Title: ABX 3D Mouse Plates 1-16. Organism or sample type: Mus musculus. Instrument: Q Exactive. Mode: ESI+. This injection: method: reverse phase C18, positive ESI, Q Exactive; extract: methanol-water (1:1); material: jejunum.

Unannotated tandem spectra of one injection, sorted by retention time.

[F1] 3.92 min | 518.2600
> 70.0655/483
> 86.0966/1313
> 120.0808/260
> 126.0221/1208
> 128.0178/375
> 148.0040/10000
> 392.2568/398
> 393.2404/972
> 518.2588/2333

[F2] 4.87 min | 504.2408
> 86.0967/402
> 126.0218/360
> 148.0042/2058
> 379.3020/350
> 405.1535/946
> 407.1691/2877
> 409.1826/5057
> 410.1864/348
> 425.1795/1576
> 427.1937/10000
> 428.1974/1710
> 439.3002/339
> 440.3132/3279
> 445.2047/5838
> 446.2067/1009
> 462.2121/405
> 463.2124/1477
> 481.2239/397

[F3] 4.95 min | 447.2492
> 88.0392/151
> 95.0850/74
> 174.9897/101
> 176.9860/86
> 203.0216/103
> 253.1935/77
> 389.1608/80
> 391.1587/129
> 393.2085/1140
> 410.1879/161
> 411.2219/3574
> 412.2255/564
> 428.1998/89
> 429.2333/2368
> 429.2936/208
> 430.2353/174
> 447.2455/10000

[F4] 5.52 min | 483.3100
> 69.0451/3599
> 86.0967/1122
> 126.0222/3223
> 483.3092/10000

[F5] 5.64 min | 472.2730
> 80.9481/2468
> 395.2252/262
> 413.2393/2234
> 429.1917/227
> 430.2134/218
> 431.2482/4683
> 432.2529/330
> 449.2589/10000
> 450.2624/1024
> 467.2693/954

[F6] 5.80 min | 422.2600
> 65.0896/498
> 77.0566/530
> 155.0429/6558
> 208.1443/627
> 218.9005/627
> 238.1292/601
> 272.7055/755
> 333.2520/2617
> 405.2377/7002
> 406.2438/801
> 422.2638/10000

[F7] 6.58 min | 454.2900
> 88.0259/918
> 96.8887/1062
> 118.8351/1074
> 269.9324/1294
> 313.2736/10000
> 348.4162/1181

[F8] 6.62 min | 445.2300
> 85.0284/1027
> 107.8743/797
> 134.9819/4819
> 145.8192/796
> 167.0696/808
> 175.8651/787
> 209.0185/829
> 311.2575/1110
> 354.0660/736
> 445.2319/10000

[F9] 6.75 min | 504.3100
> 57.0705/743
> 65.9118/511
> 82.9184/551
> 97.0083/615
> 120.9663/1149
> 140.0130/738
> 164.0074/599
> 195.0040/869
> 311.9066/570
> 341.3059/3682
> 342.1668/587
> 365.2696/606
> 443.2535/2283
> 456.8540/598
> 461.2640/10000
> 504.3062/2256

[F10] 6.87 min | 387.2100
> 52.9832/328
> 56.9652/474
> 78.0335/406
> 99.9868/391
> 126.0224/489
> 132.8515/460
> 186.1474/415
> 267.1628/1494
> 284.8862/493
> 285.1736/10000
> 303.1846/7725
> 335.7667/409
> 341.2005/944
> 342.4167/450
> 387.2056/691

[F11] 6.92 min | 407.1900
> 134.8972/293
> 169.0264/1222
> 331.1351/1315
> 333.1512/10000
> 334.1557/1276

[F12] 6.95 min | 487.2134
> 57.0704/321
> 168.9577/2573
> 172.9531/525
> 186.9682/10000
> 204.9788/3787
> 210.9682/735
> 224.9836/2437
> 228.9801/1141
> 242.9940/2969
> 319.1947/4368
> 337.2057/3848
> 413.1747/1216
> 427.1931/351
> 455.1895/1313
> 469.2050/395
> 473.1987/4885
> 474.2019/564
> 487.2154/2434
